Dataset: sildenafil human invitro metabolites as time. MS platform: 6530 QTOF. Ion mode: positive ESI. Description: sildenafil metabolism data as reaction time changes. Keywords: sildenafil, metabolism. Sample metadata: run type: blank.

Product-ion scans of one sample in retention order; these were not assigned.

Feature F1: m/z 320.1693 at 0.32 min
103.0087   0.24 | 124.9610   0.71 | 125.0596   0.41 | 136.9177   0.26 | 144.9115   0.56 | 152.8963   0.12 | 159.9635   0.13 | 169.9142   0.23 | 175.9089   0.27 | 180.8676   0.35 | 198.9326   0.20 | 202.8966   0.32 | 220.9131   0.30 | 256.8267   1.00

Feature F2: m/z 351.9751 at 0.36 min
128.8716   0.20 | 134.8918   0.27 | 148.0744   0.07 | 152.9009   0.82 | 165.0910   0.18 | 171.9079   0.06 | 180.8939   0.12 | 205.8280   0.17 | 212.8469   0.08 | 214.8629   1.00 | 215.8568   0.15 | 232.8690   0.60 | 243.8776   0.09 | 250.8177   0.08

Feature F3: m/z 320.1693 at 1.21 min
113.9038   0.81 | 124.9420   0.24 | 128.8697   0.50 | 141.8841   0.20 | 144.9112   0.21 | 150.9104   0.17 | 152.8996   1.00 | 165.1617   0.08 | 180.8732   0.72 | 198.8816   0.33 | 198.9474   0.14 | 202.9165   0.16 | 227.0374   0.19 | 247.9666   0.08

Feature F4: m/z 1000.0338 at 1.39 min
159.9291   0.06 | 194.0612   0.06 | 268.9958   0.06 | 272.0732   0.06 | 328.3924   0.07 | 353.8153   0.06 | 408.0574   0.06 | 515.6530   0.08 | 556.2153   0.07 | 705.5434   0.07 | 720.3649   0.10 | 865.8065   0.06 | 978.4595   1.00 | 978.5884   0.12

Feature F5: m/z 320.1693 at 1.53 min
116.8894   0.57 | 124.0763   0.47 | 129.0986   0.62 | 137.9491   0.21 | 140.0840   0.29 | 152.2010   0.23 | 152.9030   0.55 | 164.8268   0.40 | 171.0620   0.32 | 179.8657   0.26 | 202.9074   0.80 | 205.1240   1.00 | 214.8559   0.24 | 220.9212   0.33

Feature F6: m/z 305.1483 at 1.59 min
113.9669   0.53 | 115.9855   0.40 | 128.9921   0.84 | 131.0021   0.42 | 143.0091   0.48 | 145.0039   0.44 | 147.0129   0.27 | 155.0174   0.53 | 156.0116   0.39 | 167.0093   0.31 | 183.0419   1.00 | 185.0276   0.33 | 188.9043   0.49 | 199.8335   0.28

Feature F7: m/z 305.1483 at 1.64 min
101.9842   0.63 | 102.9563   0.40 | 114.9890   0.38 | 128.9935   0.85 | 131.0088   0.58 | 143.0121   1.00 | 144.0133   0.34 | 145.0224   0.39 | 146.0157   0.43 | 155.0155   0.42 | 156.0300   0.45 | 157.0251   0.89 | 174.0494   0.40 | 185.0350   0.34

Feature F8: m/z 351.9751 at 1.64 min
129.1045   0.28 | 134.8911   0.31 | 140.9174   0.49 | 149.0293   0.26 | 152.9031   0.88 | 152.9963   0.22 | 165.1421   0.22 | 173.1037   0.32 | 180.9122   0.22 | 197.8602   0.25 | 214.8641   1.00 | 232.8640   0.90 | 235.8606   0.19 | 285.8956   0.23

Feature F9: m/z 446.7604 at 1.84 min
174.8934   0.21 | 212.8513   1.00 | 214.8493   0.27

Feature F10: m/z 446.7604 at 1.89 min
156.8833   0.06 | 174.8939   0.10 | 212.8506   1.00 | 214.8452   0.23 | 250.8060   0.09

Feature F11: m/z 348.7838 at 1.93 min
113.1141   0.36 | 122.9202   0.10 | 147.0397   0.07 | 212.8524   1.00 | 228.0662   0.05 | 250.0553   0.05 | 258.9493   0.05 | 266.8580   0.06 | 269.2198   0.05 | 276.1868   0.06 | 284.2263   0.05 | 301.9902   0.06 | 336.3539   0.06 | 340.6793   0.05

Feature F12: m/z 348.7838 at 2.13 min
152.1276   0.11 | 185.1265   0.12 | 188.0645   0.15 | 191.1384   0.10 | 203.2515   0.10 | 212.8555   1.00 | 214.8530   0.55 | 260.9914   0.09 | 265.8287   0.09 | 301.2776   0.12 | 302.8790   0.10 | 312.2252   0.09 | 324.2538   0.10

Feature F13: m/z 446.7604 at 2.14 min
174.8936   0.21 | 212.8520   1.00 | 214.8482   0.33

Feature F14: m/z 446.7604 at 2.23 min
174.8969   0.12 | 212.8498   1.00 | 214.8485   0.32

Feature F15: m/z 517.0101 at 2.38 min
156.8860   0.22 | 174.8964   1.00 | 176.8954   0.24 | 212.8479   0.12 | 214.8389   0.05 | 250.7997   0.15

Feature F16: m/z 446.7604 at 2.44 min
174.8900   0.13 | 212.8511   1.00 | 214.8495   0.30

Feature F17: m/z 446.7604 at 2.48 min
145.0375   0.05 | 174.8970   0.11 | 181.0881   0.06 | 201.0972   0.05 | 203.0490   0.05 | 212.8516   1.00 | 214.8472   0.28 | 220.9729   0.06 | 232.8649   0.05 | 240.1468   0.06 | 249.8647   0.11 | 250.8714   0.05 | 271.3011   0.05 | 311.8274   0.09

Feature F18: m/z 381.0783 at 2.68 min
101.1048   0.71 | 112.1106   1.00 | 159.8908   0.59 | 181.1002   0.14 | 214.8464   0.12 | 220.0843   0.22 | 220.9086   0.23 | 254.8004   0.60 | 258.8642   0.23 | 282.8351   0.12 | 282.8776   0.22 | 284.8759   0.13 | 286.7816   0.21 | 372.1239   0.19

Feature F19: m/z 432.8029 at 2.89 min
105.0514   0.16 | 129.0970   0.26 | 130.1067   0.37 | 136.9309   0.17 | 169.8997   0.27 | 199.0304   0.16 | 216.8970   1.00 | 223.1002   0.12 | 231.8658   0.12 | 232.7589   0.15 | 235.0636   0.16 | 270.8172   0.16 | 284.7968   0.16 | 292.8346   0.27

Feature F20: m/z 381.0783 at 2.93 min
110.0686   0.58 | 112.1105   0.62 | 114.0954   0.17 | 120.0784   0.85 | 202.9028   1.00 | 216.8957   0.42 | 220.9173   0.60 | 230.0774   0.20 | 232.8672   0.52 | 236.0715   0.35 | 236.8677   0.43 | 261.8739   0.25 | 262.8616   0.38 | 264.8574   0.33

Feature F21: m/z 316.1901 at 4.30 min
107.0495   1.00 | 118.9171   0.42 | 119.0487   0.73 | 120.9519   0.35 | 136.9276   0.38 | 151.0760   0.35 | 152.9084   0.45 | 182.9112   0.35 | 198.8879   0.39 | 202.9119   0.30 | 212.8688   0.27 | 214.8606   0.61 | 216.8870   0.40 | 220.9176   0.37

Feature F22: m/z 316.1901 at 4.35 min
107.0469   0.78 | 118.0412   0.17 | 118.9240   0.28 | 119.0512   1.00 | 120.9502   0.77 | 121.0527   0.18 | 136.0456   0.27 | 136.9290   0.93 | 151.0770   0.26 | 152.8970   0.15 | 182.9104   0.19 | 201.9239   0.14 | 214.8586   0.23 | 216.8479   0.19

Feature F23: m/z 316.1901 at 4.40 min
107.0472   0.83 | 108.0560   0.60 | 119.0457   0.52 | 122.9380   0.67 | 134.0861   0.24 | 136.9311   1.00 | 138.9086   0.27 | 151.0752   0.79 | 152.9021   0.27 | 158.9236   0.24 | 180.8667   0.29 | 198.8849   0.88 | 202.9111   0.36 | 214.8539   0.23

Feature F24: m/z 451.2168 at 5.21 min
120.0834   1.00 | 120.9355   0.06 | 121.0799   0.13 | 143.1169   0.21 | 158.0254   0.08 | 216.8954   0.30 | 231.8681   0.13 | 232.8646   0.09 | 288.7839   0.12 | 289.1297   0.06 | 294.7762   0.07 | 304.7992   0.20 | 329.8333   0.06 | 336.7979   0.08

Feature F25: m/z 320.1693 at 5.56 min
100.9667   0.09 | 118.9154   0.15 | 120.0724   0.06 | 136.9294   0.11 | 140.9477   0.22 | 152.9289   0.06 | 178.8782   0.06 | 182.9155   0.05 | 184.8948   0.61 | 190.8497   0.05 | 198.8811   0.10 | 202.9065   1.00 | 214.8564   0.11 | 215.8705   0.07

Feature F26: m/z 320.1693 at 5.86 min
127.0537   0.19 | 144.9200   0.10 | 159.8965   0.22 | 167.9503   0.20 | 175.9166   0.37 | 182.9126   0.34 | 184.8976   0.38 | 200.9197   0.27 | 202.9118   1.00 | 214.8493   0.25 | 215.8877   0.09 | 220.9294   0.28 | 247.8359   0.16 | 256.8305   0.29

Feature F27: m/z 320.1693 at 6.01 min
113.0587   0.17 | 120.9508   0.14 | 125.0645   0.06 | 152.9040   0.07 | 159.8952   0.14 | 170.0209   0.07 | 184.9008   0.45 | 202.9058   1.00 | 204.9089   0.16 | 214.8661   0.11 | 220.9253   0.12 | 227.0886   0.18 | 256.8275   0.10 | 258.8675   0.14

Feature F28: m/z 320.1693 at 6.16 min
120.9582   0.09 | 126.9086   0.07 | 135.8967   0.14 | 139.9114   0.14 | 152.9040   0.17 | 161.8857   0.15 | 178.0500   0.04 | 184.9046   0.17 | 202.9104   1.00 | 210.8940   0.04 | 213.8580   0.06 | 215.8636   0.25 | 220.9187   0.04 | 310.7581   0.06

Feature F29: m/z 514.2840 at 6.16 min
190.8385   0.08 | 191.9848   0.16 | 200.9166   0.14 | 223.1052   0.04 | 228.8885   0.15 | 286.9507   0.06 | 288.1064   0.10 | 328.7651   0.05 | 329.8386   0.09 | 331.3861   0.11 | 512.4827   1.00 | 512.7527   0.06

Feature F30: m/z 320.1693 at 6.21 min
125.0676   0.15 | 136.9341   0.22 | 151.8874   0.26 | 184.8937   0.30 | 195.8331   0.46 | 202.9089   1.00 | 204.8240   0.15 | 206.8209   0.27 | 214.8504   0.30 | 215.8651   0.27 | 220.9041   0.18 | 229.8593   0.20 | 244.8853   0.21 | 258.8590   0.15
